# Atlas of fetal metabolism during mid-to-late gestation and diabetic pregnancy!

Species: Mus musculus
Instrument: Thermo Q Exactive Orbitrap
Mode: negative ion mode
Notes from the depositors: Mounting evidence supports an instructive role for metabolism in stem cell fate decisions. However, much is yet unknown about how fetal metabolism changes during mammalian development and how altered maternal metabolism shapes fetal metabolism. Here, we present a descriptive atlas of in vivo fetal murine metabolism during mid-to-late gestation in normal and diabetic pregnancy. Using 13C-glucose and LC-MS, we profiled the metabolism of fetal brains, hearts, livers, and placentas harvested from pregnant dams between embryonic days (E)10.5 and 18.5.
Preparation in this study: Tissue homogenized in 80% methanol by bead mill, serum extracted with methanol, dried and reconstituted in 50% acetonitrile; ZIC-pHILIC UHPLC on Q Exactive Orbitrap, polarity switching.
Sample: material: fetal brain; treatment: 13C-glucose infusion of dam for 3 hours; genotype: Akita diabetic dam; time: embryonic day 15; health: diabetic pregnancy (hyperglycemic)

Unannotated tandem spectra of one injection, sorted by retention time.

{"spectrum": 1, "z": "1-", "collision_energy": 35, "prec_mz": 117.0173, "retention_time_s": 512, "peaks": [[73.0277, 100], [117.0173, 23], [99.0067, 10], [74.0310, 4]]}

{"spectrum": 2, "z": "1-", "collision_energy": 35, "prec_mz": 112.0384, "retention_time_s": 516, "peaks": [[68.0488, 100], [84.0436, 29], [68.9940, 14], [59.0121, 3]]}

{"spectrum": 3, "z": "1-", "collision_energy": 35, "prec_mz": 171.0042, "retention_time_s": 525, "peaks": [[78.9571, 100], [96.9582, 61], [127.0741, 20], [96.9675, 13], [84.0068, 11], [127.0491, 9], [111.0065, 4], [113.9448, 4], [104.8944, 4]]}

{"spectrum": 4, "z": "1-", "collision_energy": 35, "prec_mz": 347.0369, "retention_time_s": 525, "peaks": [[78.9572, 100], [96.9677, 49], [135.0288, 22], [150.9782, 7], [210.9993, 6], [347.0356, 4], [219.8571, 3], [126.1650, 3], [78.9775, 3], [118.1268, 2], [174.8156, 2], [118.0774, 2]]}

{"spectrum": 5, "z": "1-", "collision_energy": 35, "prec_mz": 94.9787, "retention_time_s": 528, "peaks": [[76.9681, 100], [94.9786, 69]]}

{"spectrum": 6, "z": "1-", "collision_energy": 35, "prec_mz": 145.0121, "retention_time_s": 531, "peaks": [[101.0225, 100], [73.0277, 14], [145.0123, 11], [102.0540, 11], [128.0333, 9], [57.0329, 8], [127.0491, 6], [74.0230, 6], [102.0258, 5], [71.0120, 5], [56.9940, 4], [83.0119, 4], [101.0589, 2], [99.0066, 2]]}

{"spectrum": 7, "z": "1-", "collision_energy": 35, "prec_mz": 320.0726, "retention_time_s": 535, "peaks": [[78.9572, 100], [96.9677, 46], [205.0499, 7], [138.9782, 6], [110.0340, 4], [150.9782, 3], [140.0097, 3], [210.9993, 3], [206.0540, 2]]}

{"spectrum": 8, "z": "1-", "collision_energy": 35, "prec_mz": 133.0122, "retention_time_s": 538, "peaks": [[115.0017, 100], [71.0120, 41], [133.0121, 37], [72.9913, 8], [116.0050, 8], [89.0225, 6], [72.0153, 2]]}

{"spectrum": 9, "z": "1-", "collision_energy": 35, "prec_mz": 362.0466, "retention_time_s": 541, "peaks": [[128.0332, 100], [132.0280, 42], [264.0704, 38], [146.0437, 31], [192.0490, 23], [186.0387, 17], [74.0229, 14], [135.0278, 14], [204.0497, 14], [160.0592, 14], [96.9676, 13], [145.0119, 11], [186.0023, 9], [88.0385, 8]]}

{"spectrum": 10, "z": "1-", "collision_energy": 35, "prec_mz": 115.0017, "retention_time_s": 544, "peaks": [[71.0121, 100], [115.0016, 11], [72.0154, 5], [68.9941, 3]]}

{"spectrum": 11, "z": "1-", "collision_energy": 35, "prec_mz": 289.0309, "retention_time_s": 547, "peaks": [[96.9676, 100], [78.9572, 19], [198.9993, 5], [138.9781, 5], [87.0068, 2]]}

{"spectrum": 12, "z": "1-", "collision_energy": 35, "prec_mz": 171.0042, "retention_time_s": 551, "peaks": [[78.9572, 100], [96.9582, 86], [96.9677, 27], [127.0741, 16], [80.9612, 6], [99.0068, 5], [64.0257, 3], [78.9778, 3], [83.0897, 2]]}
